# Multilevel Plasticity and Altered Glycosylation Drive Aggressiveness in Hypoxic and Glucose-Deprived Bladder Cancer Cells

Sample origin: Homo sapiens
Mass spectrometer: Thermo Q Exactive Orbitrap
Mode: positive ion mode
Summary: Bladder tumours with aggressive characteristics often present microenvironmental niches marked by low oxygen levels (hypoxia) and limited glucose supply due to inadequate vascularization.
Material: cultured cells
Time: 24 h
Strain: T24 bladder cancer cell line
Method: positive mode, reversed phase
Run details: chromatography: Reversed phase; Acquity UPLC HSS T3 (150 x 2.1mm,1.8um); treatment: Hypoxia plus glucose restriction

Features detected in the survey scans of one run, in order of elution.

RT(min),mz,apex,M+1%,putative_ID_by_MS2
6.34,468.308,5.7e5,22,
6.45,167.013,6.0e6,-,
6.45,398.326,6.6e5,23,
6.51,102.034,7.4e6,-,
6.51,97.992,2.2e6,-,
6.51,139.018,1.8e6,-,
6.51,108.081,7.5e5,-,C7H10N+
6.53,81.521,3.6e6,-,
6.55,330.336,3.3e6,21,C20H44NO2+
6.55,94.046,1.7e6,-,
6.55,164.067,3.6e5,-,
6.57,500.277,9.4e5,26,LPE 20:5; C25H42NO7P [M+H]+
6.57,374.363,7.7e5,25,
6.57,269.615,4.8e5,25,
6.61,415.211,2.8e6,25,
6.61,432.238,2.2e6,25,
6.61,295.110,2.0e6,13,
6.61,279.138,9.7e5,14,
6.61,453.167,8.5e5,29,
6.61,542.324,8.4e5,25,
6.61,437.193,6.9e5,27,
6.61,294.113,5.1e5,-,
6.64,290.639,4.2e5,44,
6.68,452.277,5.9e5,24,LPE 16:1; C21H42NO7P [M+H]+
6.72,186.185,4.2e5,-,
6.74,81.521,3.1e6,-,
6.74,494.324,1.3e6,25,
6.74,266.639,6.4e5,27,
6.74,274.625,4.0e5,21,
6.83,79.022,2.8e6,-,
6.94,89.072,1.9e6,-,
6.98,227.201,7.6e5,14,C14H27O2+
7.00,81.521,3.1e6,-,
7.02,400.342,2.0e7,26,C23H46NO4+
7.02,102.536,7.0e5,-,
7.02,99.532,4.0e5,-,
7.04,109.522,1.9e6,-,
7.04,111.040,8.2e5,-,
7.09,255.944,5.9e5,-,
7.15,526.293,3.3e6,32,LPE 22:6; C27H44NO7P [M+H]+
7.15,282.623,1.5e6,29,
7.15,290.609,5.6e5,31,
7.17,502.293,4.9e6,29,
7.17,270.623,2.1e6,27,
7.17,278.609,9.1e5,33,
7.17,520.340,5.5e5,28,
7.17,540.239,3.7e5,-,
7.19,303.647,1.0e6,35,
7.19,149.060,9.8e5,-,C9H9O2+
7.19,311.633,3.9e5,41,
7.22,544.340,4.5e6,32,LPC 20:4; C28H50NO7P [M+H]+
7.22,568.339,2.0e6,35,LPC 22:6; C30H50NO7P [M+H]+
7.22,299.633,7.4e5,40,
7.22,104.107,5.4e5,-,
7.24,426.357,9.7e6,29,C25H48NO4+
7.24,291.647,2.0e6,32,
7.24,299.135,3.6e5,-,
7.26,110.522,3.7e5,-,
7.32,219.174,5.1e5,15,
7.32,237.185,4.3e5,14,
7.35,102.034,6.8e6,-,
7.39,358.368,1.4e6,27,C22H48NO2+
7.39,297.082,4.3e5,-,
7.41,223.064,8.6e5,-,
7.41,402.394,5.1e5,26,
7.43,81.521,2.6e6,-,
7.45,528.308,2.8e6,29,LPE 22:5; C27H46NO7P [M+H]+
7.45,283.631,1.4e6,27,
7.45,414.358,1.2e6,26,CAR 17:0; C24H47NO4 [M+H]+
7.45,200.201,5.1e5,13,
7.45,291.617,4.4e5,38,
7.50,79.022,2.2e6,-,
7.50,570.355,2.1e6,36,LPC 22:5; C30H52NO7P [M+H]+
7.50,304.655,1.0e6,39,
7.50,312.641,3.4e5,50,
7.52,374.363,5.3e5,23,
7.52,454.293,4.7e5,26,
7.58,496.340,2.2e6,26,LPC 16:0; C24H50NO7P [M+H]+
7.58,288.160,4.4e5,29,
7.58,267.647,4.0e5,35,
7.67,111.021,4.8e5,-,
7.78,139.988,3.5e5,-,
7.80,81.521,2.1e6,-,
7.83,267.647,4.5e5,28,
7.85,496.340,2.3e6,25,LPC 16:0; C24H50NO7P [M+H]+
7.85,104.107,7.7e5,-,C5H14NO+
7.87,428.373,1.5e7,29,
7.87,327.078,3.9e5,-,
7.89,480.308,3.5e6,24,LPE 18:1; C23H46NO7P [M+H]+
7.89,81.521,2.1e6,-,
7.89,259.631,9.2e5,35,
7.91,267.172,5.1e5,13,
7.96,522.355,5.8e6,28,LPC 18:1; C26H52NO7P [M+H]+
7.96,280.655,1.9e6,28,
7.96,288.142,3.7e5,-,
8.00,454.389,1.0e6,34,C27H52NO4+
8.04,122.547,4.7e5,-,
8.09,265.216,1.1e6,19,
8.09,530.324,9.3e5,31,LPE 22:4; C27H48NO7P [M+H]+
8.13,572.371,7.1e5,38,LPC 22:4; C30H54NO7P [M+H]+
8.18,104.107,5.8e5,-,C5H14NO+
8.20,482.360,4.9e5,27,C24H53NO6P+
8.24,308.279,9.4e5,18,C16H38NO4+
8.24,291.253,8.0e5,19,
8.24,247.227,5.8e5,14,
8.24,245.175,4.1e5,-,
8.24,352.306,3.7e5,-,
8.27,355.224,3.6e5,-,
8.31,185.023,3.6e5,-,
8.47,399.250,1.9e6,19,C18H40O7P+
8.47,163.075,8.1e5,11,C10H11O2+
8.51,89.072,1.4e6,-,
8.60,313.143,1.4e7,21,
8.60,335.125,4.2e6,20,
8.60,351.099,2.0e6,20,
8.60,91.055,1.5e6,8,
8.60,319.151,6.9e5,22,
8.62,143.107,3.8e5,-,
8.64,89.072,1.4e6,-,
8.64,364.269,7.1e5,20,
8.67,456.404,4.2e5,29,
8.71,269.247,6.7e5,-,C17H33O2+
8.76,302.070,5.7e5,-,
8.78,279.159,1.4e8,18,
8.78,317.115,5.9e6,18,
8.78,223.096,3.3e6,13,
8.78,318.646,1.3e6,37,
8.78,579.292,1.2e6,35,
8.78,363.111,1.0e6,16,
8.78,563.318,6.6e5,-,
8.78,83.061,6.2e5,-,
8.78,404.138,6.1e5,22,
8.78,298.132,5.8e5,-,
8.78,167.034,4.4e5,-,
8.78,429.219,4.1e5,74,
8.80,149.023,2.0e8,9,
8.80,205.086,3.1e7,13,
8.80,301.141,1.7e7,17,
8.80,121.029,4.2e6,6,
8.80,190.050,4.1e6,11,C10H8NO3+
8.80,437.208,1.5e6,55,
8.80,285.167,1.3e6,22,
8.80,200.083,1.1e6,23,
8.80,389.111,7.8e5,32,
8.80,220.596,6.4e5,22,
8.80,641.262,6.3e5,41,
8.80,297.082,5.9e5,-,
8.80,371.101,5.3e5,-,
8.80,290.144,3.6e5,44,
8.84,148.976,8.5e5,15,
8.84,279.287,3.5e5,-,
9.02,261.242,8.0e5,16,
9.02,322.295,4.3e5,20,
9.02,305.268,3.7e5,22,
9.04,79.022,1.3e6,-,
9.22,524.371,8.6e5,27,LPC 18:0; C26H54NO7P [M+H]+
9.36,308.258,5.7e5,22,C19H34NO2+
9.43,704.521,3.7e5,-,PC 30:1; C38H74NO8P [M+H]+
9.52,403.232,5.4e5,-,
9.58,502.316,1.5e6,30,C29H44NO6+
9.58,485.290,1.1e6,33,C29H41O6+
9.58,228.232,3.5e5,-,
9.61,280.263,5.1e5,-,
9.65,706.536,5.9e5,-,PC 30:0; C38H76NO8P [M+H]+
9.65,730.536,3.8e5,49,PC 32:2; C40H76NO8P [M+H]+
9.68,733.555,8.6e5,-,
9.68,701.558,4.4e5,41,SM 34:2;O2; C39H77N2O6P [M+H]+
9.70,275.258,7.2e5,16,C16H35O3+
9.70,336.311,3.5e5,-,
9.81,732.552,1.9e6,-,
9.81,703.573,9.4e5,46,
9.86,251.047,2.2e6,12,
9.97,463.130,1.5e6,42,C23H22F3N2O3S+
9.97,445.120,1.0e6,37,
9.97,480.157,9.1e5,39,
9.97,223.064,6.1e5,-,
9.97,371.101,5.7e5,-,
9.97,297.082,5.4e5,-,
9.97,149.045,3.9e5,-,
10.15,256.263,1.6e6,16,C16H34NO+
10.15,758.567,1.4e6,47,PC 34:2; C42H80NO8P [M+H]+
10.24,174.128,6.6e6,13,2;2;4-Trimethyl-1;2-dihydroquinoline; C12H15N [M+H]+
10.24,176.143,1.2e6,-,
10.33,654.331,2.0e6,36,
10.33,637.304,1.0e6,-,
10.38,282.279,8.8e5,23,
10.54,315.253,2.0e6,19,Dibutyl sebacate; C18H34O4 [M+H]+
10.54,332.279,4.7e5,-,
10.56,420.332,2.7e6,23,
10.56,270.279,2.6e6,18,C17H36NO+
10.56,171.138,7.3e5,-,
10.60,169.170,7.0e5,-,C10H21N2+
10.63,137.025,4.3e6,-,
10.63,335.221,6.3e5,18,
10.69,517.367,5.2e5,-,
10.72,113.108,1.5e6,-,C6H13N2+
10.72,282.221,9.1e5,23,
10.74,135.980,4.8e5,-,
10.78,136.022,5.9e7,-,
10.78,228.196,3.3e6,-,C13H26NO2+
10.78,226.180,2.2e6,13,C13H24NO2+
10.78,209.154,5.1e5,-,C13H21O2+
10.78,208.170,4.1e5,-,
10.81,182.009,9.1e5,9,
10.81,173.165,8.3e5,11,
10.83,150.037,7.0e6,8,C8H8NS+
10.83,138.017,1.9e6,-,
10.85,543.382,5.7e5,-,
10.87,117.103,4.1e6,6,C5H13N2O+
10.89,554.175,3.0e6,45,
10.89,371.101,1.8e6,29,
10.89,135.979,5.1e5,-,
10.89,537.149,3.8e5,-,
10.94,244.191,1.4e6,17,C13H26NO3+
10.94,136.065,5.0e5,-,
10.94,229.199,4.6e5,-,
10.96,144.982,4.1e6,-,
10.96,146.980,1.8e6,-,
10.96,192.084,1.4e6,13,C11H14NS+
10.96,89.072,1.1e6,-,
10.96,164.053,9.0e5,-,C9H10NS+
10.96,136.026,4.2e5,-,
11.01,124.087,4.8e5,-,
11.01,517.443,4.5e5,-,
11.03,149.023,3.2e6,-,C8H5O3+
11.03,567.459,4.5e5,-,
11.03,271.274,4.1e5,-,
11.12,529.443,5.4e5,-,
11.12,136.063,4.9e5,-,
11.14,569.474,7.3e5,-,
11.14,212.020,5.5e5,-,C9H10NOS2+
11.14,541.443,4.5e5,-,
11.18,136.027,4.8e5,-,
11.23,533.475,1.8e6,-,
11.23,521.475,1.7e6,-,
11.23,523.491,1.4e6,-,
11.23,531.459,1.3e6,-,
11.23,555.459,8.2e5,-,
11.23,558.478,5.0e5,-,
11.25,136.022,5.7e7,-,
11.27,178.068,1.6e6,11,C10H12NS+
11.27,89.072,1.1e6,-,
11.30,519.459,1.2e6,-,
11.30,136.013,1.1e6,7,
11.30,136.029,6.6e5,11,
11.30,571.490,6.1e5,-,
11.32,284.295,1.9e6,19,
11.32,535.491,1.4e6,40,
11.32,547.491,1.2e6,39,
11.32,509.475,9.0e5,-,
11.32,546.478,6.8e5,-,
11.32,532.463,5.2e5,-,
11.32,524.494,5.0e5,-,
11.32,556.462,3.4e5,-,
11.34,581.474,4.1e5,-,
11.36,89.071,9.7e5,-,
11.36,363.253,6.0e5,22,C22H35O4+
11.41,522.479,6.3e5,-,
11.41,135.980,4.8e5,-,
11.41,497.475,3.6e5,-,
11.45,310.310,5.7e5,-,
11.47,520.463,4.6e5,-,
11.50,89.072,1.0e6,-,
11.52,511.491,5.7e5,-,
11.54,545.475,1.7e6,-,
11.54,557.474,1.3e6,-,
11.54,507.459,8.3e5,-,
11.54,534.478,7.2e5,-,
11.56,136.022,5.4e7,-,
11.56,543.459,1.2e6,41,C36H63OS+
11.56,560.494,4.1e5,-,
11.63,89.072,1.0e6,-,
11.65,135.980,4.4e5,-,
11.67,136.012,6.7e5,-,
11.70,195.123,4.2e5,-,
11.74,136.029,5.8e5,-,
11.76,136.031,5.5e5,-,
11.83,136.022,5.1e7,-,
11.94,135.980,4.2e5,-,
12.06,136.016,4.4e5,-,
12.08,136.065,3.7e5,-,
12.10,628.194,2.5e6,57,
12.32,136.022,5.1e7,-,
12.37,150.037,6.3e6,-,C8H8NS+
12.44,136.063,4.7e5,-,
12.44,568.512,3.5e5,30,
12.48,136.022,5.4e7,-,
12.55,536.165,1.3e6,49,
12.62,391.284,1.6e7,27,
12.62,149.023,9.6e6,8,
12.62,413.266,1.3e6,26,
12.62,121.029,4.5e5,-,
12.62,167.034,3.4e5,-,
12.64,135.981,3.9e5,-,
12.71,371.315,1.0e6,25,Di(2-ethylhexyl) adipate; C22H42O4 [M+H]+
12.75,136.016,4.5e5,-,
12.84,685.202,5.9e5,-,
12.91,138.077,2.1e6,-,C5H8N5+
12.91,401.341,4.0e5,28,
12.95,136.017,3.7e5,-,
13.00,684.201,8.8e5,-,
13.04,338.341,3.8e6,24,FA 22:1 amide; C22H43NO [M+H]+
13.04,686.200,4.3e5,-,
13.06,136.022,5.5e7,-,C7H6NS+
13.06,150.037,6.3e6,-,C8H8NS+
13.24,136.012,4.2e5,-,
13.33,782.566,4.8e5,-,
13.38,682.575,4.7e5,-,
13.40,135.979,4.7e5,-,
13.47,136.016,4.2e5,-,
13.47,137.021,3.6e5,-,
13.49,559.490,9.6e5,-,
13.49,537.507,4.9e5,-,
13.78,136.017,4.5e5,-,
14.14,702.212,1.3e6,59,
14.14,136.065,3.7e5,-,
14.16,136.016,5.3e5,-,
14.16,135.980,4.4e5,-,
14.32,706.536,1.5e6,-,PC 30:0; C38H76NO8P [M+H]+
14.34,135.979,4.7e5,-,
14.36,74.097,1.0e6,-,
14.36,136.065,4.0e5,-,
14.45,136.016,4.0e5,-,
14.52,707.540,6.4e5,-,
14.59,610.183,5.3e5,-,
14.68,136.016,3.8e5,-,
14.72,136.065,4.1e5,-,
14.99,136.065,3.5e5,-,
15.24,135.980,3.4e5,-,
15.28,136.017,3.5e5,-,
15.37,136.022,4.9e7,-,C7H6NS+
15.37,525.507,4.1e5,-,
15.37,549.506,4.0e5,-,
15.37,583.490,3.7e5,-,
15.44,136.029,3.8e5,-,
15.44,136.065,3.7e5,-,
15.49,732.552,3.9e6,46,
15.51,760.582,3.5e6,48,PC 34:1; C42H82NO8P [M+H]+
15.51,703.573,3.4e6,43,
15.51,104.107,3.4e6,-,
15.51,786.598,1.3e6,51,PC 36:2; C44H84NO8P [M+H]+
15.53,167.013,1.4e7,5,
15.53,151.035,4.0e6,4,
15.53,163.123,3.6e6,10,
15.53,282.905,2.2e6,-,
15.53,173.079,1.8e6,5,
15.53,350.892,1.6e6,-,
15.53,296.971,1.4e6,-,
15.53,239.966,1.1e6,-,
15.53,152.947,1.1e6,-,
15.53,193.974,9.2e5,-,
15.53,323.931,8.7e5,-,
15.53,154.005,7.7e5,-,
15.53,217.105,7.4e5,-,
15.53,280.993,7.0e5,-,
15.53,111.067,5.1e5,-,
15.53,208.039,4.7e5,-,
15.53,480.850,4.6e5,-,
15.53,365.868,4.6e5,-,
15.53,307.954,4.6e5,-,
15.53,266.927,4.5e5,-,
15.53,75.101,4.5e5,-,
15.53,334.915,4.5e5,-,
15.53,152.036,4.1e5,-,
15.53,101.071,3.9e5,-,
15.55,125.986,1.8e7,3,
15.55,130.159,1.3e7,9,
15.55,102.034,1.2e7,-,
15.55,181.988,4.5e6,5,
15.55,255.944,3.7e6,-,
15.55,97.992,3.1e6,-,
15.55,174.185,2.5e6,-,
15.55,139.018,2.5e6,5,
15.55,270.919,1.6e6,-,
15.55,102.536,1.1e6,-,
15.55,111.040,1.1e6,-,
15.55,214.918,1.1e6,-,
15.55,311.946,8.8e5,-,
15.55,112.979,8.2e5,-,
15.55,122.547,7.8e5,-,
15.55,184.986,6.7e5,-,
15.55,297.880,6.0e5,-,
15.55,125.038,5.4e5,-,
15.55,338.907,4.3e5,-,
15.55,164.067,4.0e5,-,
15.55,366.865,3.9e5,-,
15.55,339.903,3.5e5,-,
15.57,153.993,4.1e6,5,
15.57,109.522,3.7e6,-,
15.57,89.507,2.8e6,-,
15.57,139.988,1.1e6,-,
15.57,111.021,1.0e6,-,
15.57,312.943,8.1e5,-,
15.57,115.964,6.6e5,-,
15.57,298.877,6.5e5,-,
15.57,156.991,6.5e5,-,
15.57,141.983,4.8e5,-,
15.57,112.018,4.3e5,-,
15.59,94.046,1.9e6,-,
15.59,124.041,4.9e5,-,
